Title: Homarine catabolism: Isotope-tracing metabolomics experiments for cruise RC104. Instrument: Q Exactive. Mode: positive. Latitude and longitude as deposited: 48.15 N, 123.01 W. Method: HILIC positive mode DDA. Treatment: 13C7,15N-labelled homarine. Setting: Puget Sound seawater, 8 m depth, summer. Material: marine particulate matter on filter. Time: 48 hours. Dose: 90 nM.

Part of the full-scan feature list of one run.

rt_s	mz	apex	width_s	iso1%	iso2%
1431	454.8419	3.3e4	12	-	-
1431	215.1453	3.2e4	22	-	-
1431	356.8968	3.0e4	13	-	-
1431	292.8759	2.8e4	15	-	-
1431	107.0705	2.6e4	9	-	-
1431	586.7854	2.6e4	6	-	-
1431	94.5440	2.3e4	15	-	-
1432	128.9301	3.5e4	11	-	-
1432	285.9274	3.1e4	29	-	-
1433	484.8950	7.9e4	15	-	-
1433	102.0916	5.3e4	68	-	-
1433	62.9868	4.7e4	10	-	-
1433	488.8304	2.7e4	5	-	-
1434	206.9431	4.9e4	17	-	-
1434	482.8418	4.2e4	19	-	-
1434	312.8827	3.1e4	16	-	-
1434	96.0811	3.1e4	20	-	-
1435	216.0958	9.0e4	64	-	-
1435	399.8730	8.9e4	35	-	-
1435	832.8126	5.1e4	7	-	-
1435	455.8447	4.8e4	13	-	-
1435	413.8728	4.2e4	11	-	-
1435	168.3792	4.1e4	9	-	-
1435	480.8472	3.9e4	23	-	-
1435	671.8306	3.9e4	14	-	-
1435	63.1119	3.8e4	12	-	-
1435	169.5153	3.2e4	13	-	-
1435	62.8533	2.7e4	17	-	-
1436	129.0895	8.2e4	5	-	-
1436	528.8563	6.1e4	6	-	-
1436	77.0392	4.3e4	29	-	-
1436	564.8291	4.0e4	15	-	-
1436	572.8508	3.0e4	7	-	-
1437	396.8651	8.4e4	19	-	-
1437	128.8495	5.0e4	27	-	-
1437	129.0566	3.7e4	5	-	-
1437	219.0471	3.7e4	10	-	-
1438	440.8289	8.8e4	53	-	-
1438	73.5324	7.3e4	22	-	-
1438	129.0305	6.2e4	11	-	-
